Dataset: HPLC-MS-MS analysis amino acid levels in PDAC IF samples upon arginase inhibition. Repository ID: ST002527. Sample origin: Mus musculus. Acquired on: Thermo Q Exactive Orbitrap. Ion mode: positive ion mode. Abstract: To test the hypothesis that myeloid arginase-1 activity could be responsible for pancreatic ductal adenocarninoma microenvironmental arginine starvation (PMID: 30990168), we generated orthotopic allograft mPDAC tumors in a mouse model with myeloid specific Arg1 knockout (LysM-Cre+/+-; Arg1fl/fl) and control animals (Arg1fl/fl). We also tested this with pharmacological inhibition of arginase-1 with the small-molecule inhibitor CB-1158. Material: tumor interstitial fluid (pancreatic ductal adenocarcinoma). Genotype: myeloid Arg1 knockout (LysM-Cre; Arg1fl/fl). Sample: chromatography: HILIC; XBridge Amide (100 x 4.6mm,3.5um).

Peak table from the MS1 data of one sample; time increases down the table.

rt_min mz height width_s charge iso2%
3.65 348.3099 1.3e5 8 - -
3.65 380.3367 1.2e5 15 - -
3.65 357.1109 1.1e5 13 - -
3.65 459.3059 9.3e4 19 - -
3.65 423.3076 7.8e4 10 - -
3.65 496.4199 7.8e4 11 - -
3.65 440.3390 7.3e4 7 - -
3.65 281.2474 6.9e4 10 - -
3.65 368.3157 6.1e4 13 - -
3.65 291.1925 5.7e4 10 - -
3.65 219.1952 5.7e4 10 - -
3.65 236.2216 5.5e4 8 - -
3.65 401.2668 5.1e4 8 - -
3.65 350.3047 5.0e4 11 - -
3.65 476.8687 4.4e4 10 - -
3.67 482.4044 3.2e5 11 1 -
3.67 67.0417 2.7e5 27 - -
3.67 299.2576 2.7e5 10 1 -
3.67 424.3623 1.9e5 7 - -
3.67 489.3173 9.6e4 10 - -
3.67 401.3250 9.4e4 11 - -
3.67 462.8535 8.6e4 11 - -
3.67 253.2524 8.1e4 8 - -
3.67 131.0814 7.7e4 27 - -
3.67 361.2333 7.6e4 8 - -
3.67 370.3311 7.4e4 14 - -
3.67 165.0756 7.1e4 10 - -
3.67 445.2916 6.9e4 10 - -
3.67 132.0807 6.1e4 11 - -
3.67 117.0698 5.6e4 10 - -
3.67 443.3337 5.1e4 7 - -
3.67 97.5789 4.1e4 7 - -
3.67 69.0319 3.8e4 10 - -
3.67 444.3328 3.8e4 8 - -
3.67 108.5766 3.5e4 8 - -
3.67 498.3802 3.2e4 11 - -
3.70 357.2996 6.5e5 11 1 -
3.70 295.1172 4.3e5 11 1 -
3.70 397.2002 3.8e5 12 1 -
3.70 471.3076 2.0e5 12 - -
3.70 299.1485 1.8e5 12 1 -
3.70 484.3646 1.8e5 11 - -
3.70 108.0580 1.6e5 11 - -
3.70 468.3890 1.5e5 12 1 -
3.70 103.8014 1.3e5 12 - -
3.70 491.3736 1.0e5 11 - -
3.70 460.2686 1.0e5 12 - -
3.70 176.1068 8.6e4 14 - -
3.70 352.3059 7.9e4 10 - -
3.70 422.3106 7.7e4 18 - -
3.70 308.2792 7.5e4 11 - -
3.70 487.3593 7.3e4 7 - -
3.70 113.2903 6.8e4 14 - -
3.70 388.3049 6.1e4 11 - -
3.70 405.1583 5.5e4 12 - -
3.70 493.2516 5.2e4 7 - -
3.70 108.3088 4.6e4 7 - -
3.70 147.0650 4.3e4 10 - -
3.72 392.3371 4.9e5 10 1 -
3.72 327.2527 2.6e5 10 1 -
3.72 367.2452 2.5e5 11 1 -
3.72 384.7719 1.8e5 11 2 -
3.72 455.3330 1.5e5 10 - -
3.72 133.0645 1.5e5 14 - -
3.72 339.2888 1.3e5 11 - -
3.72 426.3237 1.2e5 15 2 -
3.72 436.3991 8.6e4 14 - -
3.72 396.3311 8.6e4 7 - -
3.72 440.3579 6.4e4 8 - -
3.72 230.1749 5.5e4 20 - -
3.72 471.3775 4.9e4 6 - -
3.72 355.1097 4.7e4 17 - -
3.72 277.1066 3.8e4 7 - -
3.74 274.0837 5.8e5 10 1 -
3.74 353.2683 1.2e5 12 - -
3.74 372.3468 1.1e5 14 - -
3.74 484.3834 6.8e4 14 - -
3.74 163.0752 5.8e4 13 - -
3.74 107.0855 5.4e4 11 - -
3.74 298.0836 5.3e4 11 - -
3.74 348.2735 4.8e4 12 - -
3.77 422.3470 3.5e5 10 1 -
3.77 383.2188 3.2e5 12 1 -
3.77 473.2919 3.2e5 12 - -
3.77 397.2925 2.7e5 10 - -
3.77 476.2730 2.5e5 14 - -
3.77 473.2283 2.4e5 15 - -
3.77 118.0650 2.0e5 12 - -
3.77 413.2666 1.9e5 10 - -
3.77 257.0571 1.7e5 10 - -
3.77 434.3832 1.6e5 12 - -
3.77 261.1095 1.3e5 13 - -
3.77 345.2632 1.1e5 11 - -
3.77 384.3835 1.1e5 11 - -
3.77 105.0697 1.1e5 13 - -
3.77 473.3090 1.0e5 12 - -
3.77 192.1382 1.0e5 11 - -
3.77 118.3146 9.9e4 14 - -
3.77 254.2113 9.1e4 8 - -
3.77 295.0128 8.5e4 11 - -
